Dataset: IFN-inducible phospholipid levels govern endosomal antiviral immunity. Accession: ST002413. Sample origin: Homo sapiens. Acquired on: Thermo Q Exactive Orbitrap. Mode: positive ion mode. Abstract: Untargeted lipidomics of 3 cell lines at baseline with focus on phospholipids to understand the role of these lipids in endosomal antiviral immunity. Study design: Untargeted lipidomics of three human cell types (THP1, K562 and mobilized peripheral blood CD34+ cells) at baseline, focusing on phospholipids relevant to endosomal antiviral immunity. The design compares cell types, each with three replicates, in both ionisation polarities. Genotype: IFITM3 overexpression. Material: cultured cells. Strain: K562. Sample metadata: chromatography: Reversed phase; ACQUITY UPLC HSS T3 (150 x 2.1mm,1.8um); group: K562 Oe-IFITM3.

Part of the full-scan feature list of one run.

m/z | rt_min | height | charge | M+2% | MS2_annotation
181.0285 | 1.96 | 3.6e5 | - | - |
466.1758 | 2.38 | 1.6e5 | 1 | - |
449.1490 | 2.38 | 1.1e5 | 1 | - |
199.9992 | 2.41 | 5.8e5 | - | - |
199.0014 | 2.41 | 3.4e5 | - | - |
140.0020 | 2.45 | 1.1e5 | - | - |
140.9859 | 2.63 | 1.8e5 | - | - |
200.9968 | 2.63 | 1.3e5 | - | - |
169.1701 | 2.70 | 4.7e5 | - | - |
445.2336 | 2.75 | 3.8e5 | 1 | 5 |
387.1803 | 2.75 | 1.4e5 | 1 | - |
158.1541 | 2.94 | 1.5e5 | 1 | - |
169.1700 | 2.97 | 6.2e5 | - | - |
170.1540 | 3.18 | 3.3e5 | - | - |
169.1701 | 3.24 | 7.5e5 | - | - |
170.1541 | 3.31 | 3.4e5 | - | - |
169.1700 | 3.36 | 8.1e5 | - | - |
169.1700 | 3.52 | 8.5e5 | - | - |
272.2585 | 3.69 | 9.8e4 | 1 | - |
343.2957 | 3.73 | 2.7e5 | 1 | - |
383.2686 | 3.76 | 2.9e6 | 1 | 4 |
455.3877 | 3.76 | 1.1e6 | 1 | - |
441.3721 | 3.76 | 9.5e5 | 1 | - |
412.3203 | 3.76 | 8.5e5 | 1 | - |
311.1263 | 3.76 | 5.2e5 | 1 | 5 |
426.3358 | 3.76 | 4.6e5 | - | - |
469.4035 | 3.76 | 3.8e5 | 1 | - |
471.3831 | 3.76 | 1.8e5 | - | - |
485.3984 | 3.76 | 1.3e5 | - | - |
599.2635 | 3.76 | 1.2e5 | 1 | - |
354.2852 | 3.79 | 2.8e5 | 1 | 3 | C17H40NO6+
445.2465 | 3.88 | 1.1e5 | - | - |
301.2851 | 4.06 | 5.3e5 | 1 | 2 |
169.1700 | 4.43 | 1.2e6 | - | - |
274.2741 | 4.61 | 1.1e5 | 1 | - |
170.1540 | 4.73 | 3.8e5 | - | - |
304.3000 | 4.83 | 1.4e6 | 1 | 2 | C21H38N [M]+
300.2899 | 4.92 | 1.0e5 | 1 | - |
170.1540 | 4.95 | 3.8e5 | - | - |
279.1592 | 4.95 | 3.3e5 | 1 | - |
149.0235 | 4.95 | 2.8e5 | 1 | - |
209.0810 | 4.95 | 1.1e5 | 1 | - |
371.3270 | 4.95 | 1.1e5 | 1 | - |
267.1721 | 5.01 | 1.3e5 | 1 | - |
854.5835 | 5.01 | 1.1e5 | 1 | 17 |
478.3219 | 5.01 | 1.1e5 | 1 | - |
169.1700 | 5.04 | 1.2e6 | - | - |
810.5573 | 5.10 | 2.1e5 | 1 | 14 | C41H80NO14+
170.1540 | 5.14 | 3.8e5 | - | - |
766.5311 | 5.14 | 2.9e5 | 1 | 12 |
169.1700 | 5.17 | 1.1e6 | - | - |
722.5049 | 5.19 | 3.8e5 | 1 | - |
645.4110 | 5.23 | 4.6e5 | 1 | 11 | C36H57N2O8+
604.3846 | 5.23 | 1.7e5 | 1 | - |
609.3400 | 5.23 | 1.3e5 | 1 | - |
678.4788 | 5.28 | 5.0e5 | 1 | 10 |
329.3164 | 5.32 | 1.5e5 | 1 | - |
634.4526 | 5.34 | 5.6e5 | 1 | 8 | Nonoxynol-9, C33H60O10 [M+NH4]+
230.2480 | 5.35 | 2.8e5 | 1 | - |
590.4264 | 5.44 | 5.8e5 | 1 | 7 |
546.4003 | 5.50 | 5.4e5 | 1 | 6 | C29H56NO8+
732.5466 | 5.56 | 1.1e5 | 1 | 10 |
502.3740 | 5.59 | 4.4e5 | 1 | 5 | C27H52NO7+
688.5204 | 5.63 | 1.4e5 | 1 | - |
170.1540 | 5.66 | 4.0e5 | - | - |
458.3476 | 5.69 | 2.9e5 | 1 | 5 |
644.4944 | 5.71 | 1.7e5 | 1 | 8 |
499.3744 | 5.72 | 1.1e5 | 1 | 8 | C27H51N2O6+
455.3480 | 5.75 | 1.4e5 | - | - |
600.4682 | 5.78 | 2.6e5 | 1 | 6 |
414.3214 | 5.80 | 1.2e5 | 1 | - | C23H44NO5+
556.4421 | 5.86 | 2.8e5 | 1 | 6 |
496.3399 | 5.92 | 1.4e5 | 1 | - |
512.4160 | 5.95 | 3.4e5 | 1 | 6 |
332.3311 | 5.95 | 3.0e5 | 1 | 3 |
197.2013 | 5.99 | 2.4e6 | - | - |
209.2013 | 5.99 | 2.8e5 | 1 | - |
658.5099 | 6.01 | 1.5e5 | 1 | 9 |
198.2046 | 6.05 | 3.1e5 | - | - |
468.3896 | 6.05 | 2.8e5 | 1 | 5 |
614.4838 | 6.11 | 2.1e5 | 1 | 8 |
496.3398 | 6.14 | 8.2e5 | 1 | 5 | LPC 16:0, C24H50NO7P [M+H]+
170.1540 | 6.14 | 4.2e5 | - | - |
424.3632 | 6.14 | 2.1e5 | 1 | - |
570.4576 | 6.20 | 3.1e5 | 1 | 7 | C29H64NO9+
526.4316 | 6.29 | 3.8e5 | 1 | 5 | C27H60NO8+
522.3557 | 6.35 | 2.1e5 | 1 | 6 | LPC 18:1, C26H52NO7P [M+H]+
326.3782 | 6.38 | 1.7e5 | 1 | - |
482.4053 | 6.41 | 3.6e5 | 1 | 5 | C25H56NO7+
170.1540 | 6.45 | 4.2e5 | - | - |
428.3849 | 6.45 | 1.0e5 | 1 | - |
672.5256 | 6.48 | 9.9e4 | 1 | 9 |
438.3790 | 6.50 | 2.2e5 | 1 | 4 |
170.1540 | 6.57 | 4.3e5 | - | - |
410.3741 | 6.57 | 1.6e5 | 1 | - |
628.4994 | 6.57 | 1.5e5 | 1 | 8 |
169.1700 | 6.65 | 1.2e6 | - | - |
584.4732 | 6.66 | 2.2e5 | 1 | 7 |
540.4472 | 6.75 | 2.9e5 | 1 | 7 |
496.4209 | 6.87 | 2.9e5 | 1 | 5 | C26H58NO7+
